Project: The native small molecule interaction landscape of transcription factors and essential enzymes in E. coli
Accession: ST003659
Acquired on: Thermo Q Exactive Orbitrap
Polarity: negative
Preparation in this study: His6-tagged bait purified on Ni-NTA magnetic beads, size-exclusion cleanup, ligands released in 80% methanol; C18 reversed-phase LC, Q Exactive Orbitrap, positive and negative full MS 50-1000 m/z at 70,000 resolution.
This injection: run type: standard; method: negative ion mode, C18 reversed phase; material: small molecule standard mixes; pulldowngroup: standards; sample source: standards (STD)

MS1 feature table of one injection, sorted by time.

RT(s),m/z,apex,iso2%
198,712.227,7.8e4,-
198,484.853,6.4e4,-
198,564.828,4.8e4,-
198,600.777,4.4e4,-
199,274.018,1.1e5,-
199,381.921,1.1e5,-
199,633.968,1.0e5,-
199,289.026,9.9e4,-
199,300.136,9.9e4,-
199,236.985,8.9e4,-
199,380.919,8.9e4,-
199,415.887,8.7e4,-
199,413.891,8.5e4,-
199,428.078,8.0e4,-
199,335.104,7.9e4,-
199,536.265,7.7e4,-
199,384.088,6.7e4,-
199,614.208,5.4e4,-
199,314.115,4.5e4,-
199,383.917,4.2e4,-
199,160.039,3.7e4,-
199,206.999,3.1e4,-
200,189.091,1.1e5,-
200,396.981,1.0e5,-
200,315.123,9.7e4,-
200,378.922,8.8e4,-
200,226.933,8.2e4,-
200,153.018,6.7e4,-
200,373.946,6.4e4,-
200,372.978,6.3e4,-
200,281.121,6.2e4,-
200,156.051,6.1e4,-
200,179.013,4.3e4,-
200,225.054,4.1e4,-
200,428.819,3.8e4,-
200,193.086,3.7e4,-
200,173.059,3.5e4,-
200,173.044,3.4e4,-
201,418.894,1.2e5,-
201,249.152,5.6e4,-
201,161.034,5.5e4,-
201,370.890,5.2e4,-
201,500.848,4.4e4,-
201,359.170,3.1e4,-
202,214.144,1.2e5,-
202,224.071,1.1e5,-
202,448.948,6.6e4,-
202,452.943,5.9e4,-
202,470.820,4.5e4,-
202,401.996,4.4e4,-
202,355.176,3.5e4,-
203,460.975,1.2e5,-
203,243.123,1.1e5,-
203,516.825,1.0e5,-
203,458.978,1.0e5,-
203,450.946,9.9e4,-
203,552.828,4.2e4,-
203,196.943,2.6e4,-
203,197.117,2.2e4,-
204,280.024,6.7e4,-
204,176.959,6.0e4,-
205,243.065,3.8e4,-
205,239.034,3.2e4,-
206,291.123,9.0e4,-
206,160.068,7.0e4,-
206,568.805,6.4e4,-
206,268.886,6.2e4,-
206,245.034,5.0e4,-
206,351.039,3.9e4,-
206,270.926,3.1e4,-
206,301.060,2.9e4,-
206,217.107,2.4e4,-
206,207.029,2.1e4,-
206,419.127,2.0e4,-
207,306.077,1.1e5,-
207,256.910,1.1e5,-
207,227.128,1.0e5,-
207,292.913,6.5e4,-
207,433.898,6.3e4,-
207,287.092,5.3e4,-
207,390.989,4.1e4,-
207,289.937,3.7e4,-
207,318.872,3.6e4,-
207,331.176,3.6e4,-
207,324.897,2.9e4,-
207,355.158,2.8e4,-
207,289.079,2.8e4,-
207,285.065,2.6e4,-
207,320.886,2.5e4,-
207,388.863,2.5e4,-
207,373.222,2.3e4,-
207,406.893,2.1e4,-
207,438.863,2.1e4,-
208,173.976,1.1e5,-
208,290.934,1.0e5,-
208,399.988,1.0e5,-
208,339.036,9.5e4,-
208,530.976,8.2e4,-
208,224.459,7.2e4,-
208,165.018,7.0e4,-
208,353.178,5.9e4,-
208,279.113,5.8e4,-
208,431.901,5.0e4,-
208,356.892,5.0e4,-
208,514.998,5.0e4,-
208,484.970,4.5e4,-
208,315.068,3.8e4,-
208,329.019,3.8e4,-
208,469.006,3.6e4,-
208,526.827,3.3e4,-
208,415.197,2.7e4,-
208,280.911,2.5e4,-
208,355.898,2.3e4,-
209,359.055,1.0e5,-
209,422.870,8.2e4,-
209,417.118,8.1e4,-
209,396.932,5.0e4,-
209,300.099,4.2e4,-
209,203.128,3.9e4,-
209,310.886,3.4e4,-
209,209.960,3.2e4,-
209,259.118,2.9e4,-
209,318.929,2.9e4,-
209,479.249,2.9e4,-
209,361.223,2.8e4,-
209,231.160,2.6e4,-
209,443.227,2.4e4,-
209,162.841,2.4e4,-
209,442.839,2.3e4,-
209,357.155,2.3e4,-
210,238.953,8.6e4,-
210,258.906,8.4e4,-
210,340.916,6.2e4,-
210,476.859,4.6e4,-
210,312.920,3.7e4,-
210,306.909,2.9e4,-
210,375.165,1.9e4,-
211,250.920,8.5e4,-
211,210.958,4.2e4,-
211,447.223,4.1e4,-
211,419.192,3.6e4,-
211,398.843,3.2e4,-
211,238.899,3.1e4,-
211,243.018,2.8e4,-
212,305.917,1.0e5,-
212,308.906,8.7e4,-
212,271.154,7.6e4,-
212,167.833,6.9e4,-
212,454.856,3.8e4,-
212,161.841,3.0e4,-
212,240.890,2.6e4,-
212,521.258,2.6e4,-
212,275.149,2.2e4,-
212,281.139,2.2e4,-
212,401.181,2.0e4,-
213,313.052,9.7e4,-
213,218.985,8.4e4,-
213,383.025,7.3e4,-
213,387.943,6.1e4,-
213,154.946,5.4e4,-
213,459.223,4.7e4,-
213,498.574,4.6e4,-
213,297.170,4.4e4,-
213,558.244,4.1e4,-
213,289.071,3.4e4,-
213,419.895,3.3e4,-
213,222.898,2.7e4,-
213,390.860,2.6e4,-
213,185.154,2.4e4,-
213,267.046,2.4e4,-
213,174.827,2.4e4,-
213,463.254,2.3e4,-
213,445.207,2.2e4,-
213,548.796,2.2e4,-
214,556.248,1.0e5,-
214,696.235,9.7e4,-
214,758.204,9.2e4,-
214,612.268,8.8e4,-
214,173.117,8.1e4,-
214,497.994,7.7e4,-
214,296.881,6.6e4,-
214,572.212,6.4e4,-
214,388.118,5.3e4,-
214,686.200,4.2e4,-
214,359.207,3.8e4,-
214,223.063,3.5e4,-
214,747.149,3.5e4,-
214,397.973,3.5e4,-
214,325.165,3.3e4,-
214,311.149,2.8e4,-
214,574.208,2.7e4,-
214,507.280,2.6e4,-
214,197.153,2.6e4,-
214,522.829,2.4e4,-
214,229.942,2.2e4,-
214,237.113,2.2e4,-
215,371.975,1.1e5,-
215,650.228,6.0e4,-
215,598.214,5.9e4,-
215,536.234,5.2e4,-
